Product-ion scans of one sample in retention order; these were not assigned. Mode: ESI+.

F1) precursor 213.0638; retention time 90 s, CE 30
213.064;100 213.114;2

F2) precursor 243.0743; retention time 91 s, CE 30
243.074;100 243.131;1

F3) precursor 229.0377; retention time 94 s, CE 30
109.101;100 112.022;87 165.155;77 173.117;68 229.036;86

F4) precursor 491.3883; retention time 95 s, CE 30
100.076;10 254.248;1 272.259;100

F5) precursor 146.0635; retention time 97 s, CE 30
55.055;28 61.011;21 65.006;9 70.065;3 75.026;4 81.034;4 82.065;22 84.936;3 87.026;15 98.060;16 101.042;20 121.965;3 129.037;4 146.061;100

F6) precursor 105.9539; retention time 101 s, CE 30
60.045;3 64.927;100 82.938;1

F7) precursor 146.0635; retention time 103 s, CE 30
55.055;15 61.011;19 65.006;2 75.026;2 81.033;3 82.065;16 87.026;11 98.060;7 101.042;15 118.065;2 121.966;3 128.049;7 129.037;2 146.061;100

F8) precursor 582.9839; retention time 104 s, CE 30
171.069;46 173.066;8 263.072;20 265.069;10 269.045;14 281.083;5 283.078;3 361.048;7 363.047;4 379.015;8 381.012;8 471.018;12 473.015;22 582.984;100

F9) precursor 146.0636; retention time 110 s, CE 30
55.055;27 61.011;26 65.006;11 75.026;5 81.034;9 82.065;24 87.026;22 98.060;20 100.076;4 101.042;21 122.970;3 128.049;5 129.037;5 146.061;100

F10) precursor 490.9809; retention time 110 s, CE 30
97.076;2 171.068;90 172.977;2 173.066;23 189.079;2 269.046;23 271.043;6 379.015;23 381.012;32 490.981;100

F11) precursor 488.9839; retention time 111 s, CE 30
97.076;2 171.069;100 172.977;2 189.079;3 213.057;2 269.046;25 379.015;39 488.984;60

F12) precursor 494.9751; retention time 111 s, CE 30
54.995;3 97.076;4 171.069;71 172.072;2 173.066;100 174.974;2 189.080;2 191.077;3 269.046;19 271.043;28 381.012;17 383.009;39 385.007;7 494.975;99

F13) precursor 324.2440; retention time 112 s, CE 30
61.011;1 81.057;1 81.063;1 83.049;1 87.027;1 103.058;8 130.065;1 131.053;23 145.122;3 150.128;1 175.123;2 280.181;1 324.244;100

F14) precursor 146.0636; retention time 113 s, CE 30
55.055;42 61.011;40 65.006;15 81.034;9 82.065;33 87.026;32 98.060;27 101.042;44 121.967;7 122.970;5 129.038;5 146.062;100

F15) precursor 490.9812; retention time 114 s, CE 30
97.076;3 136.100;1 171.069;100 172.977;3 173.066;25 189.079;2 269.046;27 271.043;6 379.015;22 381.012;31 490.981;87

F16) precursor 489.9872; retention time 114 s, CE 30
64.049;1 154.030;1 171.069;44 172.072;62 190.083;1 216.896;2 269.046;11 270.049;16 379.012;9 380.018;45 489.987;100

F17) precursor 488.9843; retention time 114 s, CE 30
97.076;3 171.069;100 172.977;2 189.079;2 213.046;2 269.046;27 379.015;41 488.984;61

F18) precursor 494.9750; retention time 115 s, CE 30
54.995;3 54.998;1 80.085;1 148.003;1 171.068;40 173.066;58 218.027;5 269.045;10 271.043;15 381.012;13 383.010;30 385.008;5 442.055;1 494.976;100

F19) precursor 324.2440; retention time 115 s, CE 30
81.057;1 81.063;1 103.058;2 131.053;7 150.128;1 175.123;2 280.181;1 324.244;100

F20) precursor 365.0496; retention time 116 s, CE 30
56.944;14 152.857;15 166.086;22 170.062;28 182.118;21 194.082;100 203.018;33 212.091;58 288.124;91 301.073;18 305.112;20 338.860;19 348.145;82

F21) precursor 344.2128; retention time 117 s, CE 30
61.011;1 83.049;2 85.029;3 86.049;1 87.026;2 97.029;1 103.058;15 127.039;1 131.053;67 133.048;1 145.050;2 328.182;1 329.189;1 344.213;100

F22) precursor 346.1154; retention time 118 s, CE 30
83.049;3 85.029;13 87.026;3 89.022;2 103.058;23 105.054;17 127.039;2 131.053;100 132.056;6 133.048;73 145.050;2 215.132;9 235.228;2

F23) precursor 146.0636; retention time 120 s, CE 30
55.055;42 61.011;46 65.006;8 75.026;8 81.034;7 82.065;37 87.026;38 98.060;31 101.042;28 118.065;4 121.966;16 122.970;9 128.049;7 146.061;100

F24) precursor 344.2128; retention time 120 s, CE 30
61.011;2 83.049;3 85.028;5 87.026;4 103.058;22 127.039;1 131.053;100 145.050;2 147.081;1 214.207;1 344.212;55

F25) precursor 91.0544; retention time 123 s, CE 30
65.039;14 91.054;100

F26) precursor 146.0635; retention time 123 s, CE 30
55.055;31 61.011;23 65.006;9 70.065;4 81.034;5 82.065;22 87.026;17 98.060;17 101.042;30 121.966;10 122.970;9 128.049;11 129.037;8 146.061;100

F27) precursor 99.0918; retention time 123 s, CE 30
58.065;100 99.092;27

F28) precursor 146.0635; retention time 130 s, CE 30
55.055;16 61.011;16 62.929;2 65.006;6 81.033;3 82.065;12 87.026;13 98.060;11 101.042;13 121.966;10 122.969;9 128.049;12 129.037;3 146.060;100

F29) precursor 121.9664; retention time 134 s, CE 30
79.054;64 107.049;100 107.073;55

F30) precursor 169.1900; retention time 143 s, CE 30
59.049;9 101.060;100 169.190;69

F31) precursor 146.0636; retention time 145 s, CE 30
55.055;14 61.011;19 65.006;3 81.033;3 82.065;14 86.060;2 87.026;10 98.060;13 101.042;15 118.065;4 121.966;12 122.970;9 128.050;8 146.061;100

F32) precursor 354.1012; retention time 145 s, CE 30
85.029;5 97.028;2 127.039;1 130.065;100 144.081;1 172.076;7 176.071;3 192.048;10 234.058;1 274.108;2 292.117;2

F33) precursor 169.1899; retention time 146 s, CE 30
59.049;9 101.060;100 109.065;2 123.080;1 169.190;75

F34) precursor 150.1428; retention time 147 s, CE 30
60.081;9 91.069;100 150.143;29

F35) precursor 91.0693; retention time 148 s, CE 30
65.039;2 91.069;100

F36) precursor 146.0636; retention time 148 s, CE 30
55.055;31 61.011;31 65.006;5 81.034;5 82.065;30 87.026;23 98.060;23 100.076;4 101.042;31 121.966;15 122.970;14 128.050;10 129.037;6 146.061;100

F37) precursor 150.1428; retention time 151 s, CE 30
60.081;9 91.069;100 150.143;27

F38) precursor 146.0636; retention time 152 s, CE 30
55.055;32 61.011;29 65.006;15 70.065;4 75.026;6 81.033;5 82.065;29 87.027;22 98.060;21 101.042;27 121.966;10 122.969;10 128.049;6 146.061;100

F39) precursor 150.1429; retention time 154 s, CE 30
60.081;9 86.060;1 91.069;100 150.143;28

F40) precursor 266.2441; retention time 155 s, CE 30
102.128;100

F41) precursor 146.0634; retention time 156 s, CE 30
55.055;13 61.011;10 65.006;4 82.065;11 86.097;29 87.026;7 98.060;6 101.042;10 118.066;2 121.966;3 122.970;2 128.050;10 129.037;5 146.060;100

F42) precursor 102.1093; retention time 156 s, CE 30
58.065;40 72.081;17 74.097;100

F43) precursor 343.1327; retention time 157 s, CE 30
130.065;100

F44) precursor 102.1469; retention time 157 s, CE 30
58.065;37 72.081;16 74.097;100

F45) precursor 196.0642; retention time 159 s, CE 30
81.070;5 84.045;7 95.086;5 100.076;7 196.064;100

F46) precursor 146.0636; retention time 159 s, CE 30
55.055;11 61.011;10 65.006;2 75.026;2 81.034;2 82.065;11 86.097;2 87.026;8 98.060;7 101.042;10 121.966;5 122.969;4 128.050;8 146.060;100

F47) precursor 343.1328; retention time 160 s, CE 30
130.065;100 214.160;2

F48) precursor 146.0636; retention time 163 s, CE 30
55.055;25 61.011;25 65.006;12 75.026;5 82.065;24 86.097;23 87.027;23 98.060;14 101.042;25 121.966;11 122.970;8 128.144;9 129.037;8 146.061;100

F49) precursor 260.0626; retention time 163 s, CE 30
83.085;9 85.029;100 127.039;19 145.050;46

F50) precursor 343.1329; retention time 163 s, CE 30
130.065;100

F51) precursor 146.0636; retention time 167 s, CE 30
55.055;34 61.011;23 65.006;12 70.065;5 75.027;5 81.033;5 82.065;29 87.027;24 98.060;18 101.042;23 121.966;17 122.970;6 129.037;6 146.061;100

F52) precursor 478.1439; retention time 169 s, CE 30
316.091;100 358.100;1 478.144;21

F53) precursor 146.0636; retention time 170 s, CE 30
55.055;35 61.011;34 65.006;13 75.027;5 81.034;5 82.065;28 87.026;24 98.060;30 101.042;37 121.966;13 122.970;7 128.050;5 129.037;6 146.061;100

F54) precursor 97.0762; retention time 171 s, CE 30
56.050;7 97.076;100

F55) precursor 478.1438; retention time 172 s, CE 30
79.019;1 316.091;100 358.101;1 478.143;14

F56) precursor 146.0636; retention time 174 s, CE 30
55.055;51 61.011;45 65.006;17 70.065;4 75.026;7 81.034;6 82.065;41 87.026;35 98.061;27 101.042;39 121.966;16 122.970;7 129.037;17 146.062;100

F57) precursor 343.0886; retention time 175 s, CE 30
55.055;2 69.034;2 101.060;5 119.053;22 130.065;14 147.048;100 165.058;23

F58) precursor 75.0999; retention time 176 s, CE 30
75.100;100

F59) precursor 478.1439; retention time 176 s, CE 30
316.090;100 358.101;1 478.143;23

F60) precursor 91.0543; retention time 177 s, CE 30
65.039;15 91.054;100

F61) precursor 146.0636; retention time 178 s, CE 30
55.055;48 61.011;51 65.006;23 70.065;7 75.026;13 81.034;13 82.065;39 87.026;36 98.060;29 101.042;42 121.966;7 122.970;7 129.037;16 146.062;100

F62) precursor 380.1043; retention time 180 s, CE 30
85.029;2 203.028;7 218.051;100

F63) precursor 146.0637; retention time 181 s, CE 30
53.039;4 55.055;42 61.011;42 65.006;15 67.054;3 70.065;6 75.026;8 81.034;8 82.065;32 87.027;36 98.060;28 101.042;29 122.969;5 146.062;100

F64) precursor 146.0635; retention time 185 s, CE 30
55.055;48 56.050;5 61.011;37 65.006;10 70.065;4 75.027;5 81.034;6 82.065;32 87.026;30 98.060;25 101.042;35 118.061;26 121.966;7 146.061;100

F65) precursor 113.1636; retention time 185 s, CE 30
50.056;94 50.080;90 67.054;100

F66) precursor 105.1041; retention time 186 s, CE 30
58.066;6 59.069;8 60.081;69 61.084;100

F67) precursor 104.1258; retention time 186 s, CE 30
58.065;8 59.073;2 60.081;100

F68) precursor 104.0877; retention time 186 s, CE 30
58.065;8 59.073;3 60.081;100

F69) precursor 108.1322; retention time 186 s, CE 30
58.065;2 59.073;1 60.081;12 61.087;7 108.132;100

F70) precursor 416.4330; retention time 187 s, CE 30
51.851;79 90.610;68 103.745;74 237.111;100 259.794;91 378.634;95

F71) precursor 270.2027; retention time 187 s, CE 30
104.107;100

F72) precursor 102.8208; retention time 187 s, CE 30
50.059;10 53.103;9 61.011;100 77.434;10

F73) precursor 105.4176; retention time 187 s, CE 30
58.065;6 59.069;11 60.081;67 61.084;100

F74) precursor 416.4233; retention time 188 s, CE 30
117.055;28 119.086;100 120.089;52 229.861;27

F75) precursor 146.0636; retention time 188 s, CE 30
55.055;43 61.011;44 65.006;17 70.065;8 75.026;15 81.033;9 82.065;36 87.026;38 98.060;24 101.042;42 121.966;14 122.970;5 129.037;5 146.062;100

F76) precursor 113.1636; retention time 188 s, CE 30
62.027;1 66.116;2 69.137;24 88.070;1 113.164;100

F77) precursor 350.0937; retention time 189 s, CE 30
85.028;4 127.039;1 188.040;100

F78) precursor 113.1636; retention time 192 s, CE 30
67.054;100 69.103;78

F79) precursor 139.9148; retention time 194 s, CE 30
77.636;83 106.776;88 116.972;100

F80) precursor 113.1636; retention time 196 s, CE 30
50.079;56 67.054;100 70.065;88 78.068;62 96.081;64

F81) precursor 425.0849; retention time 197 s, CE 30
95.865;3 184.075;4 263.032;6 367.135;5 425.085;100

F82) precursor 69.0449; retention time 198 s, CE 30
69.045;100

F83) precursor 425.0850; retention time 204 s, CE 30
184.073;4 218.260;9 425.085;100

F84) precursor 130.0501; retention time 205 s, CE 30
84.045;100 130.050;19

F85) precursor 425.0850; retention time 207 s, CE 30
184.074;24 221.089;9 367.133;7 425.086;100

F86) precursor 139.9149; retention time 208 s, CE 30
58.055;3 70.065;18 94.048;6 95.061;3 96.064;20 121.024;3 122.044;100 133.033;3

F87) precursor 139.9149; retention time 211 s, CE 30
54.612;8 62.438;8 68.225;9 113.261;12 122.044;100

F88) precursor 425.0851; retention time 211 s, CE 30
184.073;30 216.187;24 236.187;19 367.138;24 406.491;21 425.084;100

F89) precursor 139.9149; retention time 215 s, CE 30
65.010;49 94.065;100 135.831;56

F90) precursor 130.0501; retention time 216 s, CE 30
84.045;100 130.050;18

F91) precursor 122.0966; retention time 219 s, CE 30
61.919;1 122.097;100

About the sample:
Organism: Arabidopsis thaliana
Mass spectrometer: Thermo Q Exactive HF hybrid Orbitrap
Material: plant tissue
Method: HILIC amide, positive mode
Data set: Arabidopsis Nit1 knockout metabolomics
